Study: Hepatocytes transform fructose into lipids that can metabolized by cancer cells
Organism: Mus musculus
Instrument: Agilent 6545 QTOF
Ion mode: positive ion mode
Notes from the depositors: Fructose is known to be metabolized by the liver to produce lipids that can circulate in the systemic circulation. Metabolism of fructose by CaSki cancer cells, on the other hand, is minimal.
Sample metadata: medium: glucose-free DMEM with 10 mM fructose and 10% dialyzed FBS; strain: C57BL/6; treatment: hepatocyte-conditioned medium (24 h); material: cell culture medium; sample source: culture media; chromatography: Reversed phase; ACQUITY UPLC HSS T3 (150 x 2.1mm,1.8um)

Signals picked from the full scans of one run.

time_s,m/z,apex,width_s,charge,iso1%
81,169.1,6.3e2,5,-,-
81,192.2,6.2e3,2,1,11
81,191.1,2.7e3,2,-,-
81,176.1,2.5e3,2,-,-
81,166.1,1.0e3,8,-,-
81,154.1,9.2e2,5,-,-
81,302.2,7.9e2,5,-,-
82,166.1,1.9e3,5,-,-
82,393.2,1.5e3,2,-,-
82,188.1,1.0e3,3,-,-
82,154.1,9.9e2,5,-,-
82,180.1,6.8e2,5,-,-
82,167.1,6.4e2,5,-,-
82,151.1,6.3e2,9,-,-
82,599.4,6.0e2,4,-,-
82,176.1,6.0e2,2,-,-
82,203.1,9.2e3,1,1,8
82,275.1,1.6e3,5,1,19
82,319.1,1.3e3,5,-,-
82,217.0,1.3e3,3,-,-
82,363.2,9.3e2,4,-,-
82,300.2,6.8e2,3,-,-
82,167.2,6.4e2,5,-,-
82,150.1,6.1e2,9,-,-
82,433.2,6.0e2,4,-,-
83,280.1,1.2e4,2,1,10
83,221.0,2.3e3,3,1,13
83,231.1,2.2e3,6,-,-
83,297.1,1.1e3,4,-,-
83,210.1,9.0e2,2,-,-
83,327.2,2.8e3,3,-,-
83,520.3,1.8e3,7,-,-
83,214.1,1.6e3,3,-,-
83,253.1,9.0e2,3,-,-
83,197.1,7.4e2,5,-,-
83,423.2,6.1e2,5,-,-
83,425.2,6.1e2,4,-,-
84,191.0,2.0e3,4,-,-
84,164.0,1.5e3,4,-,-
84,525.3,1.3e3,4,1,35
